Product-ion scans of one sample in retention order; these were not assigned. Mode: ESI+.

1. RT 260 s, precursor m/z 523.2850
small (up to 15%): 493.262,481.264,437.235,405.216,365.146,361.182,349.188,277.096,251.080,233.069,221.140,177.114,144.078,133.086,89.061
large (over 15%): 523.285,521.613,521.279

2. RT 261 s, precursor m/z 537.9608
small (up to 15%): 536.287,535.308,525.284,493.256,482.262,481.264,453.208,449.232,437.238,405.205,277.096,233.069,221.142,207.054,177.113,144.078,133.088,89.060
large (over 15%): 537.960,535.954

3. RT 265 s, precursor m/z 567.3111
small (up to 15%): 565.636,525.287,493.262,481.265,473.158,449.236,437.243,435.232,419.221,349.188,343.303,177.111,144.076,102.068
large (over 15%): 567.311,565.306,133.087,89.060

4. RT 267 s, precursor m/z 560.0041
small (up to 15%): 467.149,433.185,432.186,426.164,375.198,303.182,216.130,197.119,177.113,124.078,89.061
large (over 15%): 493.147,431.179,425.163,259.154,215.128,133.084

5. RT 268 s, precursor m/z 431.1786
small (up to 15%): 425.160,288.067,287.063,185.115,124.937
large (over 15%): 431.178

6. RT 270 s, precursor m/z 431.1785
small (up to 15%): 288.066,287.064,186.118,185.115,142.948,124.938
large (over 15%): 431.178

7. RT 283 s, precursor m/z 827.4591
small (up to 15%): 825.444
large (over 15%): 827.463

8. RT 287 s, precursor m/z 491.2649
small (up to 15%): 265.082,215.124
large (over 15%): 491.266

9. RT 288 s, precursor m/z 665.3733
small (up to 15%): 663.360,622.028
large (over 15%): 665.372

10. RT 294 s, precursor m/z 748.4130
small (up to 15%): 226.950,216.134,215.132,129.053
large (over 15%): 748.414

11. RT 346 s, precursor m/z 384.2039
small (up to 15%): 284.166,168.862,167.053,165.066,154.158,150.027,148.039
large (over 15%): 166.051,149.024,137.132

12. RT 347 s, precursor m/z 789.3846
small (up to 15%): 788.933
large (over 15%): 789.384

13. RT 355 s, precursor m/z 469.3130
small (up to 15%): 467.300,401.215,319.230,261.129,260.120,173.077,171.064,145.123
large (over 15%): 469.313,259.116

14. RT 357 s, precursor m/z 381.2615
small (up to 15%): 258.179,129.052,127.037,122.062
large (over 15%): 381.261,105.034

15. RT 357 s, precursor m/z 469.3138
small (up to 15%): 261.131,260.120,217.104,215.090,173.079,171.061
large (over 15%): 469.313,259.116

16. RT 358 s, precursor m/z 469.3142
small (up to 15%): 467.301,261.129,260.120,217.102,173.080,171.063
large (over 15%): 469.314,259.115,215.089

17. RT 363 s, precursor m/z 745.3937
small (up to 15%): 745.297
large (over 15%): 745.394

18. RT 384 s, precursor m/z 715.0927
small (up to 15%): 671.052,670.734,357.148,133.085
large (over 15%): 715.089,307.263

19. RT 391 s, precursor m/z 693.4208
small (up to 15%): 691.406,691.071,690.749,690.071,675.724,675.397,646.715,646.378,307.265,177.113,158.963
large (over 15%): 693.422,690.414

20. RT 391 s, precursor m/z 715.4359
small (up to 15%): 712.930,712.418,690.742,690.402,690.071,675.399,649.895,649.398,646.715,646.048,631.715,393.206,308.266,307.267,221.138,177.166,177.112,133.087,89.060
large (over 15%): 715.434

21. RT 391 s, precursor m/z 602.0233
small (up to 15%): 600.016,569.313,558.667,558.337,558.003,493.262,307.262,263.237,177.113,161.137,133.087,95.082
large (over 15%): 602.023

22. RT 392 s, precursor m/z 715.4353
small (up to 15%): 713.430,712.927,712.420,690.750,690.408,690.073,675.392,649.895,646.388,646.050,308.265,307.262,263.238,245.228,177.112,134.088,133.086,95.087,93.071,89.060,81.072
large (over 15%): 715.434

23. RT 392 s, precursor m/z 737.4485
small (up to 15%): 735.923,735.436,735.105,734.942,734.764,734.437,734.101,719.780,690.736,690.075,680.388,671.907,671.409,646.382,308.268,307.263,226.951,177.112,137.132,134.091,133.087,89.060
large (over 15%): 737.447

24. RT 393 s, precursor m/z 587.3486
small (up to 15%): 585.684,585.343,584.357,582.309,570.314,569.317,558.018,543.988,543.649,543.316,525.288,393.202,349.186,307.261,277.097,177.111,133.087,109.100,89.060
large (over 15%): 587.347

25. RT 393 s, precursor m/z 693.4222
small (up to 15%): 691.753,691.409,691.077,690.918,690.744,690.644,690.074,676.083,675.734,675.399,646.386,646.044,627.378,437.237,308.266,307.263,245.225,226.948,216.923,209.155,177.112,158.963,137.133,133.087,131.085,90.978,89.061
large (over 15%): 693.422,690.410

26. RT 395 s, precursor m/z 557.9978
small (up to 15%): 556.321,307.262,158.965,133.084,95.085,89.060
large (over 15%): 557.997

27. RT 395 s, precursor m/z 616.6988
small (up to 15%): 602.026,573.674,573.339,573.007,572.666,457.984,415.968,413.979,411.988,395.965,391.969,373.970,353.956,351.961,333.948,329.959,308.268,307.264,291.941,289.944,269.938,267.941,248.978,204.976,177.112,133.091,125.991,89.059
large (over 15%): 616.697,558.016,540.007,477.988,475.996,455.988,393.972,331.952

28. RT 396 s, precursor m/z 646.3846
small (up to 15%): 644.373,644.011,603.031,602.691,334.925,307.265,245.226,133.087
large (over 15%): 646.383,602.361

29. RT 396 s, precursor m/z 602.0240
small (up to 15%): 600.012,558.332,308.268,262.923,200.953,133.088
large (over 15%): 602.026,307.263

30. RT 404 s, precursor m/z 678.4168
small (up to 15%): 675.399,621.855,613.378,612.878,612.380,529.797,308.268,307.264,200.951,133.088,109.102,95.087,89.060,81.069
large (over 15%): 678.416

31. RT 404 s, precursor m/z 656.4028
small (up to 15%): 654.388,653.389,599.347,590.865,590.362,343.217,308.265,307.263,133.083,109.101
large (over 15%): 656.403

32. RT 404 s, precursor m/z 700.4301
small (up to 15%): 644.011,635.399,634.891,634.391,343.224,307.264,288.923,89.061
large (over 15%): 700.427

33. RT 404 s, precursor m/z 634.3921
small (up to 15%): 631.378,577.339,568.846,568.350,308.267,307.263,133.085
large (over 15%): 634.390

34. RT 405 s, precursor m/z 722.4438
small (up to 15%): 657.401,656.895,568.346,371.163,343.225,307.259,200.956,89.058
large (over 15%): 722.441,656.405

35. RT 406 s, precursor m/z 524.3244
small (up to 15%): 521.813,521.311,504.299,467.781,467.276,308.269,307.263,263.235,262.925,177.112,133.087,123.115,95.086,90.977,89.059,81.072
large (over 15%): 524.324

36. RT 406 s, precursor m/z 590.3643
small (up to 15%): 587.351,524.832,524.318,392.189,308.268,307.264,200.955,133.082,132.986
large (over 15%): 590.363

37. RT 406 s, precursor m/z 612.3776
small (up to 15%): 610.372,609.875,609.365,547.341,546.841,546.345,308.265,307.262,133.086,95.088,89.063
large (over 15%): 612.376

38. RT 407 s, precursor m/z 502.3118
small (up to 15%): 308.267,307.265,133.086
large (over 15%): 502.311

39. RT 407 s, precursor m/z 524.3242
small (up to 15%): 331.047,307.265,245.223
large (over 15%): 524.324

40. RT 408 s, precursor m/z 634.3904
small (up to 15%): 632.430,631.874,631.429,630.429,613.351,568.856,568.344,308.268,307.264,226.953,177.112,158.962,133.087,124.078,95.086,89.058,80.949
large (over 15%): 634.391

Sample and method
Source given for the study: Marine Sediment
Acquired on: impact
Sample: extract: 50% methanol; material: marine reef sediment; method: C18 RP-UHPLC, positive mode, Bruker maXis Impact
Project: SEED Sediment Samples Dec 2018
MassIVE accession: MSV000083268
